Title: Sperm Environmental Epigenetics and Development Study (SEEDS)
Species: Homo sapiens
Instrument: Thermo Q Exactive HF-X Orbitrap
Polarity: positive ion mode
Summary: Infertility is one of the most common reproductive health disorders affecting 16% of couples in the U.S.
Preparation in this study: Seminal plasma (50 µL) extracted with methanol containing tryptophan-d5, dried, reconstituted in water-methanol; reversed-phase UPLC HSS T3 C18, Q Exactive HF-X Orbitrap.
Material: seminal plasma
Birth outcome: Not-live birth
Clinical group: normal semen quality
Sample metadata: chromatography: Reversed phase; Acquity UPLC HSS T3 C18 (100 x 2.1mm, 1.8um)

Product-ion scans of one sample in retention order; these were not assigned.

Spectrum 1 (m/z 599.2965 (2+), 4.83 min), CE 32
110.0714:509 127.0867:132 141.1022:184 169.0971:170 186.1237:824 201.1238:54 214.1184:298 225.0981:61 229.1187:61 243.1089:97 313.1883:51 492.7408:92 546.7760:93 547.2731:76 590.2927:96 590.7885:101 599.2975:999 756.3645:71 885.4053:109 955.4876:55 984.4758:181 985.4697:67

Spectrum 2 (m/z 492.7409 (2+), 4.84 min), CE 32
70.0653:44 72.0809:527 102.0550:65 110.0714:949 164.1184:53 183.1132:48 201.1234:176 225.0983:60 229.1186:131 239.1518:62 243.1086:74 378.6858:103 426.2221:211 426.7232:76 440.2197:151 440.7213:55 449.2254:78 483.7361:198 484.2372:94 492.7414:999 714.3802:60 742.3733:100

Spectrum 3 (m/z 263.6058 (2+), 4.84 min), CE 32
88.0395:307 110.0715:659 132.0812:151 143.0457:58 158.0852:63 159.0919:464 190.0617:104 206.0926:999 206.5939:227 211.0863:82 223.0869:68 233.5955:189 234.0974:60 237.0813:107 246.0874:440 246.5898:103 253.0938:133 254.6005:225 255.0940:277 256.1106:78 263.6061:321 274.1177:194

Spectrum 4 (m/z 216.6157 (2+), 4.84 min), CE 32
84.0445:827 85.0286:156 86.0964:399 88.0393:367 98.0239:310 99.0800:180 102.0550:999 110.0718:537 136.0758:205 139.0510:222 154.0507:284 157.0606:340 172.0610:278 174.9331:130 181.0605:776 185.0082:130 186.9706:222 189.0475:149 199.0741:150 202.9651:477 203.0151:244 319.1432:134

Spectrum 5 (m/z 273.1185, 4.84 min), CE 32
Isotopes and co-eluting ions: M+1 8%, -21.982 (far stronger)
144.1016:42 148.8336:17 160.0339:20 188.2044:20 202.9113:70 216.0475:56 218.8663:34 220.8827:23 230.9056:24 240.8929:28 258.9022:79 273.1178:999

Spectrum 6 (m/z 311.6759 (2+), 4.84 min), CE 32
70.0650:133 72.0806:244 84.0442:117 84.0804:136 110.0713:870 159.0489:128 164.1193:179 181.1334:126 225.1396:100 239.1477:440 248.1501:325 257.1577:204 271.1535:129 279.6690:103 280.1608:229 284.0915:258 288.6718:497 289.1730:370 293.0552:226 302.0644:102 303.1654:112 311.6766:999

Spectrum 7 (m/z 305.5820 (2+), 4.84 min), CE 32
70.0653:47 71.6494:45 78.7409:40 84.0811:66 110.0720:69 125.0942:41 129.1021:47 130.0652:999 130.0853:68 131.0694:63 159.0925:55 176.1649:49 201.8658:43 218.8682:112 219.8685:42 220.8832:83 248.0706:76 296.5781:80 305.5824:139 308.0663:102 451.3466:53

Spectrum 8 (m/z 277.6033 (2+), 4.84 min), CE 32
84.0443:220 88.0392:224 110.0713:999 112.1121:155 120.0813:211 130.0665:616 159.0925:271 170.0602:272 185.1068:180 188.0734:219 190.0622:181 206.0900:569 206.5976:164 218.8684:221 231.1144:332 233.5966:186 235.1682:293 246.0884:349 253.0919:162 254.6016:416 263.6055:564 277.6009:181

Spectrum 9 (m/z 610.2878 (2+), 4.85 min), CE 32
110.0714:117 127.0866:17 141.1023:27 169.0972:26 186.1237:118 214.1184:47 265.0904:26 464.2170:16 475.2386:26 489.2370:52 489.7363:21 498.2412:32 543.7695:67 544.2695:25 557.7660:85 558.2667:44 566.7702:36 567.2704:14 601.2856:41 601.7759:61 602.2708:24 610.2883:999

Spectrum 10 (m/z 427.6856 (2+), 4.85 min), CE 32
70.0652:169 84.0446:246 84.0807:122 86.0965:730 87.0554:84 88.0393:123 110.0715:999 112.0872:79 129.1018:148 156.0771:389 201.1246:108 213.1246:172 225.0974:159 254.1218:94 335.1709:293 377.7012:254 405.6906:861 406.1911:279 421.2182:462 477.7589:401 617.3445:116 643.2819:169

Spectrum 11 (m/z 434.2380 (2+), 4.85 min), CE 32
70.0653:139 72.0806:70 84.0444:190 84.0809:324 86.0966:267 110.0714:999 129.1024:391 183.1126:218 201.1238:171 202.1268:131 240.1350:89 367.6821:299 368.1841:118 381.6796:131 390.6851:79 411.7248:93 420.2406:176 425.1971:302 425.7097:155 468.2603:78 597.3108:79 625.2968:139

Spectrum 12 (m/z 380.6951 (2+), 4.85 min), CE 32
55.0546:53 70.0289:239 72.0809:999 84.0445:68 84.0809:139 101.0710:93 110.0715:72 118.0863:117 127.0506:65 129.1024:575 145.0609:140 173.0560:129 226.1187:224 239.1504:142 240.1340:149 244.1293:74 272.1233:54 355.1617:65 361.2079:81 471.2568:59 472.2426:79 489.2674:75

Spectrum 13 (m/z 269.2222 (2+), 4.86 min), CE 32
58.0654:227 81.0700:999 82.0730:85 84.0808:351 98.0966:204 99.0806:795 112.1124:699 129.1391:200 202.1608:110 202.6671:296 210.0524:154 211.1810:224 221.1536:196 242.6991:95 251.2054:80 251.7027:251 260.2160:295 260.7114:366 269.2219:817 293.2221:166 347.2715:84 421.3566:216

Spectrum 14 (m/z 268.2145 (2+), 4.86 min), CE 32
58.0656:160 81.0701:999 84.0808:282 98.0965:176 99.0806:729 112.1122:614 129.1385:184 173.1314:77 201.6596:395 202.1618:72 210.1730:310 210.6747:73 219.1391:153 250.6958:116 259.2093:140 259.7032:187 260.2076:60 268.2151:687 291.2056:196 345.2544:66 419.3391:247 420.3403:56

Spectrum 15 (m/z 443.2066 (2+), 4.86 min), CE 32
72.0810:82 84.0445:87 102.0548:97 110.0714:999 183.1132:149 201.1231:105 367.6823:154 368.1880:65 376.6877:213 377.1905:59 378.6858:82 381.6805:55 390.6851:202 391.1868:63 399.6886:84 425.2070:70 434.2014:377 434.7018:149 443.2054:857 486.2652:60 615.3072:70 643.3070:113

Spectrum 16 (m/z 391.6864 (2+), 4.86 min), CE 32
70.0287:59 72.0809:533 84.0446:66 84.0808:70 101.0708:78 110.0717:47 118.0867:61 129.1022:190 149.0233:87 226.1195:51 239.1504:72 240.1344:78 244.1289:50 334.1742:67 342.1519:193 342.6543:42 355.1726:74 368.6846:54 382.6766:46 383.1730:82 391.6862:999 683.2938:53

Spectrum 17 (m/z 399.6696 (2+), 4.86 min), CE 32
72.0808:994 87.0555:145 88.0389:99 110.0716:999 127.0863:267 141.1019:212 169.0975:177 186.1247:646 201.1218:124 229.1202:95 251.1384:104 312.1617:90 378.6839:151 388.5138:357 388.8488:162 426.2213:150 434.2006:148 440.2186:92 443.2067:260 483.7329:105 492.7440:377 493.2466:156

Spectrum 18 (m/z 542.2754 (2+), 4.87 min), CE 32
84.0445:186 86.0965:80 110.0715:593 129.1025:60 130.0501:108 147.0762:86 171.1490:274 199.1436:107 201.1237:220 229.1171:78 243.1081:53 475.7581:72 489.7543:107 490.2581:54 533.2719:135 533.7726:66 542.2756:999 673.0430:48 756.3677:50 841.4509:74 885.4053:119 886.4143:51

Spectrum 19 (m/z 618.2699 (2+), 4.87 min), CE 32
110.0715:136 186.1235:47 338.6540:74 347.1658:182 347.6623:36 351.1380:27 359.6629:29 363.1368:28 368.1760:122 368.6761:33 432.6994:26 551.7502:25 565.7472:54 566.2413:34 574.7528:25 600.7462:30 603.2660:40 609.2665:133 609.7589:137 610.2614:30 618.2704:999 693.3306:36

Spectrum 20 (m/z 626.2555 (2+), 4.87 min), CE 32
110.0715:825 129.1028:248 141.1023:237 169.0962:216 186.1242:999 187.1415:224 214.1200:346 376.1560:223 440.6767:214 449.1959:524 462.2096:240 555.5845:374 565.2129:229 573.7360:518 574.2318:256 590.1487:217 594.7522:420 595.2483:355 608.1494:524 617.2543:875 617.7497:647 832.8937:252

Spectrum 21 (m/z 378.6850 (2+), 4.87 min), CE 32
72.0808:335 84.0808:72 106.0500:55 110.0714:999 129.1022:56 156.0773:100 186.1239:90 239.1505:192 256.1766:69 312.1662:523 312.6670:129 326.1635:231 326.6622:55 335.1685:156 369.6796:364 370.1816:87 378.6857:933 385.2192:62 402.6651:65 461.2027:59 486.2609:123 514.2621:161

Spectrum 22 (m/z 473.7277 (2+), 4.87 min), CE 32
72.0809:622 84.0445:326 84.0806:303 101.0715:140 102.0548:367 118.0868:158 124.0392:212 129.1024:999 130.1059:163 141.0658:675 159.0766:971 187.0714:597 226.1205:133 233.1137:160 239.1511:242 240.1335:318 241.1368:160 355.1587:170 356.1590:189 361.2060:243 380.6966:238 760.3841:353

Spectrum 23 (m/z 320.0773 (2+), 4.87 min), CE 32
110.0716:96 159.0473:202 164.9607:58 173.9652:95 177.0571:102 185.9830:76 196.0311:67 205.0360:144 214.0410:162 247.0346:60 251.0263:55 256.0432:114 284.0562:489 284.5583:138 293.0607:778 293.5601:204 302.0665:999 302.5674:370 311.0722:225 311.5766:67 391.0545:71 409.0699:64

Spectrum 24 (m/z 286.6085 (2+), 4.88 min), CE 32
70.0651:164 88.0387:101 110.0715:999 111.0746:161 130.0654:632 156.0771:262 157.0797:99 159.0921:159 170.0610:156 188.0710:319 206.0932:240 211.1085:136 215.7670:106 246.0864:117 250.1014:84 253.0944:311 254.6027:121 263.1362:84 263.6079:325 264.1071:92 268.1130:102 388.2042:91

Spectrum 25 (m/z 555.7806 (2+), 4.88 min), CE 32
88.0394:51 110.0715:238 127.0868:130 141.1023:181 156.0770:347 169.0973:166 186.1238:885 201.1233:68 214.1186:336 229.1185:76 313.1881:64 449.2252:176 449.7292:49 532.2714:53 547.2681:79 555.7806:999 669.3317:118 760.3856:74 798.3766:170 897.4434:301 898.4430:99 955.4919:57

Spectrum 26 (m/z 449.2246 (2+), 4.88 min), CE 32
70.0652:36 72.0809:595 102.0550:58 110.0714:439 112.0869:41 156.0770:417 183.1129:54 201.1234:171 229.1182:107 239.1510:50 241.1289:34 267.1084:42 335.1694:127 335.6718:36 399.6916:44 426.2227:48 449.2251:999 532.2734:40 669.3319:70 714.3802:34 742.3747:66 798.3746:46

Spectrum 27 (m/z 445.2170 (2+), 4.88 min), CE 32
72.0809:999 84.0445:392 84.0808:232 101.0711:150 102.0550:210 110.0715:139 118.0861:209 129.1024:648 181.0614:100 226.1195:107 233.1138:111 239.1491:214 240.1336:219 337.1482:207 355.1608:606 361.2074:250 372.1906:125 383.1575:181 471.2557:169 472.2400:227 489.2643:168 754.3362:137

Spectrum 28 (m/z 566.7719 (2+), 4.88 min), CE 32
110.0715:97 127.0867:17 141.1024:25 156.0769:39 169.0975:27 178.0590:20 186.1238:116 214.1187:54 307.1007:15 433.7212:52 434.2198:18 464.2176:17 475.2391:18 489.2391:34 489.7314:30 498.2421:452 498.7430:171 558.2601:45 558.7606:17 566.7720:999 765.3409:14 973.5018:24

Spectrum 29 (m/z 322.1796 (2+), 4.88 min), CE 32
70.0653:104 71.0492:30 72.0807:37 84.0442:59 86.0964:99 112.0877:54 129.1023:40 166.1138:114 175.1207:58 222.6567:152 235.1311:28 243.6432:461 244.1443:104 248.6488:28 269.1251:36 270.6599:29 278.6618:29 288.2015:46 291.6714:37 300.1848:999 300.6857:304 322.1807:53

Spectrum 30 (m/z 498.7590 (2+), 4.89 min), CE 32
70.0652:59 72.0809:999 84.0445:50 102.0550:52 110.0715:315 129.1023:55 156.0769:388 171.1492:537 199.1442:197 201.1235:76 229.1221:51 247.0930:77 399.6894:65 449.2254:114 498.7593:997 609.8102:80 661.3170:59 669.3298:79 798.3755:208 799.3749:67 841.4458:53 897.4398:51

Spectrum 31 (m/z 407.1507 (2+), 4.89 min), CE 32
70.0288:167 70.0650:185 72.0810:999 84.0443:96 84.0806:353 86.0961:120 87.0550:108 110.0712:510 118.0875:98 127.0490:84 129.1018:162 152.0701:76 180.9915:83 186.1235:173 216.6780:91 313.1232:180 335.1203:81 335.6244:82 349.1132:328 350.1432:294 358.1234:109 398.6505:169

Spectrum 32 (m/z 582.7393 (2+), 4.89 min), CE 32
110.0716:408 112.0872:177 127.0866:116 141.1019:158 156.0771:249 169.0973:149 186.1240:656 214.1187:225 295.0484:97 376.1658:132 379.1076:116 440.6854:109 462.2063:180 505.2060:114 524.2316:159 530.7341:235 531.2344:152 560.2404:194 560.7435:134 573.7357:192 574.2298:170 582.7422:999

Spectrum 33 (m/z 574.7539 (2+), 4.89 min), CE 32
110.0714:203 156.0769:85 186.1244:47 338.1598:41 338.6526:123 339.1541:46 347.1658:396 347.6661:105 359.6633:52 363.1358:50 368.1765:280 368.6764:77 396.1519:72 432.6983:72 497.2193:70 497.7167:43 506.2247:149 506.7264:57 565.7480:97 566.2432:144 574.7545:999 693.3241:41

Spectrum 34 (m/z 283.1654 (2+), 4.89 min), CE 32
110.0715:399 156.0772:93 205.1520:115 219.1493:336 219.6483:95 228.1550:367 228.6543:118 237.1594:111 242.1516:111 251.1576:476 251.6562:203 255.0387:62 260.1623:871 260.6643:259 265.0251:63 268.9812:69 274.1587:221 274.6622:88 283.1657:999 285.0094:288 301.0602:230 410.2559:70

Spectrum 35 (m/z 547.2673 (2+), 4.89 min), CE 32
88.0394:256 100.0756:121 102.0547:76 110.0715:679 141.1034:60 156.0770:464 169.0971:109 186.1236:157 187.1081:71 201.1232:56 214.1180:66 239.1499:60 503.7498:419 504.2521:145 526.2529:59 538.2642:66 538.7566:139 547.2675:999 669.3222:76 798.3721:119 907.4282:75 1006.4976:96

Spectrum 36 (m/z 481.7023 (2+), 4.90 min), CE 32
84.0444:402 84.0806:399 86.0963:211 102.0552:143 110.0715:999 129.0663:205 129.1025:229 130.0487:132 130.0675:147 147.0778:213 195.0874:126 201.1251:124 204.0973:171 225.0997:151 355.1256:111 419.8528:161 421.7204:122 472.9755:125 474.9077:130 525.2401:189 525.5782:130 592.3118:146

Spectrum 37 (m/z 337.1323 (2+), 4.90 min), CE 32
70.0653:156 72.0808:258 84.0444:132 95.0605:58 102.0548:135 110.0715:999 111.0752:155 112.0873:71 120.0809:74 127.0865:146 156.0768:324 297.6747:75 310.1764:182 311.1783:93 316.8199:68 321.1690:280 321.5027:102 348.1977:97 412.7200:155 413.2214:59 426.7188:108 435.7206:138

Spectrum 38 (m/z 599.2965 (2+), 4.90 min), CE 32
110.0716:447 127.0873:81 129.1026:55 141.1029:100 169.0968:140 186.1238:599 201.1252:61 214.1190:218 229.1187:55 243.1100:63 313.1898:53 492.7390:83 546.7785:59 547.2732:87 590.2955:101 590.7846:98 599.2990:999 756.3679:63 885.4392:129 955.4840:58 984.4860:186 985.4795:93

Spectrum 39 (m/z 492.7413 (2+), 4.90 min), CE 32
70.0654:103 72.0810:391 84.0442:119 84.0805:127 86.0963:65 102.0546:104 110.0716:767 129.1021:173 156.0770:72 201.1242:122 229.1173:79 239.1517:76 261.0623:290 279.0732:99 378.6852:72 426.2205:158 440.2207:133 449.2254:90 483.7368:163 486.2585:70 492.7419:999 742.3659:87

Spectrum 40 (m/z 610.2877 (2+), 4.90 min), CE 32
86.0957:881 101.0707:395 105.0660:214 110.0711:999 129.1021:906 186.1238:259 211.1460:231 216.0993:255 239.1505:223 467.6358:245 537.5986:272 538.2753:241 572.6143:449 572.9474:499 573.2919:249 575.2972:236 600.7045:323 601.2081:316 601.7220:313 691.3383:292 809.8849:237 810.4046:213

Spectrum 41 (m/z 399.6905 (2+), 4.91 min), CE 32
70.0652:73 72.0808:235 84.0445:147 102.0551:124 110.0715:999 112.0868:70 115.0865:60 156.0770:504 183.1128:204 186.1237:87 201.1227:139 241.1304:61 335.1693:122 367.6847:98 385.2233:72 390.6841:386 391.1822:169 399.6905:950 486.2731:69 492.7437:93 514.2657:70 643.3016:95

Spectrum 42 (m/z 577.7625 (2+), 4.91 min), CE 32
84.0446:157 84.0809:136 86.0965:245 87.0554:148 101.0712:114 110.0716:302 115.0506:99 129.1021:206 132.0769:342 178.0584:114 187.1439:250 226.0791:185 243.1080:323 509.2333:179 569.2495:122 577.7626:999 584.5981:409 584.9240:245 585.2617:164 876.3951:309 876.8901:195 877.3965:93

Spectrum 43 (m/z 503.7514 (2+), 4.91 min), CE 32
70.0652:193 72.0808:999 84.0443:108 100.0758:859 102.0549:194 110.0714:903 112.0878:90 126.0559:92 156.0769:521 181.1333:101 195.1137:89 213.1232:197 267.1091:87 310.1754:285 407.2314:100 454.2176:200 503.7530:619 679.3087:84 770.3682:89 808.3559:229 907.4272:278 908.4396:125

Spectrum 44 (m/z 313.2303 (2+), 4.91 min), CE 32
58.0655:73 72.0811:62 84.0809:110 91.0546:199 98.0965:40 112.1121:148 149.0230:106 186.1237:180 214.1189:100 254.1515:62 281.0522:210 283.0330:84 295.7065:115 297.0491:68 299.0030:43 299.0621:999 300.0626:83 303.1231:71 304.2276:88 304.7190:112 305.2173:49 313.2335:462

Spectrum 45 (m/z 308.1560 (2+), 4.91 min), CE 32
72.0812:32 110.0713:269 126.0217:36 156.0784:79 218.1070:34 218.8720:36 244.6321:38 253.1457:378 253.6442:148 258.1378:172 258.6363:98 267.1436:999 267.6446:298 276.1487:608 276.6500:169 285.1552:61 290.1454:350 290.6482:105 299.1510:647 299.6542:185 396.2250:37 424.2144:41

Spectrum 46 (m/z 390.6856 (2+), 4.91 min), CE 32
70.0656:70 72.0809:282 84.0440:89 102.0548:56 110.0714:832 112.0865:79 127.0865:51 149.0237:309 156.0768:389 183.1126:123 186.1229:85 211.1081:59 230.1401:146 307.1668:181 355.1886:238 367.2061:58 367.6845:90 373.1931:93 390.6850:999 496.2402:57 597.3071:63 625.3094:70

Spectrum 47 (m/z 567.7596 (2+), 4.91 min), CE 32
87.0551:43 110.0712:288 127.0863:50 141.1020:81 156.0768:111 169.0968:55 186.1237:316 187.1263:55 201.1239:49 214.1190:130 434.2237:89 475.7397:50 489.7382:62 490.2293:85 498.2426:287 498.7444:999 499.2410:279 499.7455:58 558.2709:78 558.7632:151 559.2548:60 974.5040:48

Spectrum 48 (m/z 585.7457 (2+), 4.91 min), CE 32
84.0443:232 84.0809:590 101.0712:201 104.0528:353 105.0666:203 110.0715:999 129.1023:926 157.0979:386 185.0924:220 195.0871:266 216.0980:175 237.0906:168 365.1792:154 544.2447:154 549.9135:334 550.2437:268 578.9334:235 579.2567:230 579.5870:161 585.7485:464 828.3638:313 828.8662:256

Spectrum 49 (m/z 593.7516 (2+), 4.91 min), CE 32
84.0443:264 84.0804:343 86.0960:513 87.0554:218 110.0718:999 129.1027:431 156.0775:171 186.1243:488 245.1014:236 473.1964:174 477.2607:315 516.6896:188 541.7219:370 542.2231:316 550.7368:249 555.5767:340 555.9163:252 559.7209:429 560.2239:301 571.7322:189 584.7287:548 585.2209:460

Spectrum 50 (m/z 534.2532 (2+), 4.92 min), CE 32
84.0449:361 84.0806:586 86.0966:405 101.0719:236 110.0710:999 111.3548:158 118.7099:169 129.1023:581 129.1400:229 153.9250:148 157.0977:187 187.1449:295 275.7911:199 534.2612:581

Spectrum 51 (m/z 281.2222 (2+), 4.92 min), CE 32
58.0652:49 73.0469:31 84.0807:60 112.1120:65 206.9847:47 237.0064:47 238.9478:30 248.9681:30 253.0037:115 263.7028:53 264.2055:30 265.0182:59 266.9868:142 268.9972:209 272.7089:172 273.2146:74 281.2220:187 283.0292:159 299.0620:999 299.1413:30 300.0609:61 433.3058:41

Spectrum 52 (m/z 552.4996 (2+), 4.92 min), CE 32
84.0446:310 84.0810:139 86.0962:137 101.0713:95 102.0548:63 110.0715:999 111.0737:58 129.1025:121 130.0508:75 136.0754:288 165.0548:58 182.0811:104 201.1234:247 209.1392:115 237.1266:227 253.0942:70 301.1294:58 402.1765:64 486.4697:85 486.7186:77 648.3016:67 648.6183:60

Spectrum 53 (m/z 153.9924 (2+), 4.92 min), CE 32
71.9296:491 71.9518:188 72.9368:511 84.9596:204 89.9398:302 90.9033:481 90.9478:999 96.0890:228 97.0646:327 98.0678:264 102.9481:784 105.9353:218 106.9433:227 107.9503:220 108.9589:372 109.1012:211 110.1046:290 113.0192:456 122.9296:376 136.0398:233 136.1198:375 140.9412:358

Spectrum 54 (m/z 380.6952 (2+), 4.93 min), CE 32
70.0293:289 72.0809:999 84.0447:144 84.0812:204 86.0970:242 101.0705:118 110.0719:234 118.0860:158 129.1026:881 129.2963:82 145.0614:194 201.1237:209 226.1201:320 239.1496:130 240.1353:275 243.6866:108 244.1329:138 472.2396:125

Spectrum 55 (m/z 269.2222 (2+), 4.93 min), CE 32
58.0654:214 81.0700:999 82.0732:90 84.0808:343 98.0964:163 99.0804:861 112.1123:779 129.1383:247 202.6665:370 203.1681:75 209.0770:84 210.0853:225 211.1810:221 211.6798:74 221.1523:225 251.7034:200 260.2151:216 260.7111:334 269.2218:944 293.2241:220 347.2692:77 421.3529:307

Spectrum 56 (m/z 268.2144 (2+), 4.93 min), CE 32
58.0654:56 81.0700:278 84.0808:79 98.0965:60 99.0806:216 107.0105:61 112.1121:188 129.1384:64 201.6592:97 209.0785:999 210.1732:92 219.1380:37 250.6967:42 259.2084:38 259.7011:53 260.2082:21 268.2145:160 291.2054:58 419.3377:70

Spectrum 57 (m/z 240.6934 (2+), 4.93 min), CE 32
58.0654:126 72.0809:80 84.0809:54 112.1123:92 158.1251:63 165.1342:96 167.1303:124 174.1387:99 188.1366:40 214.1695:496 214.6710:116 222.6830:219 223.1752:999 223.6768:273 227.0195:51 229.0022:42 231.6885:342 232.1864:113 240.6934:70 334.2373:41 405.3127:62 423.3213:94

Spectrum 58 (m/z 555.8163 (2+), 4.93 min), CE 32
84.0446:525 86.0966:330 110.0714:727 129.1027:193 130.0498:368 141.1016:224 147.0764:264 156.0771:204 169.0984:102 186.1237:576 201.1236:999 214.1187:199 229.1185:195 241.0830:112 653.3345:139 653.6585:105 659.0042:135 659.3338:129 692.0240:122 692.3558:157 798.3676:124 897.4421:179

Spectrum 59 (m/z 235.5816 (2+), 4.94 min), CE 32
86.0970:84 98.0235:39 119.0737:92 120.0816:44 163.0631:64 172.1126:55 178.0678:134 187.0735:495 187.5742:76 190.0861:38 190.1227:999 190.5647:112 199.0738:271 199.5716:126 208.0805:40 213.0722:59 221.9791:41 226.5764:60 227.0708:73 235.5816:462 243.0291:74 302.1047:50

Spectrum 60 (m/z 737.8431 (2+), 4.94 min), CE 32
128.0696:27 129.1024:63 185.0923:155 213.0862:59 240.1353:28 244.1307:22 355.1682:26 385.1349:35 477.2412:44 552.2904:67 552.7912:27 565.3098:24 576.3133:65 609.8046:51 610.3047:23 691.3390:61 707.3405:21 715.8500:999 716.3377:445 819.4276:52 947.4760:39 1218.6097:21
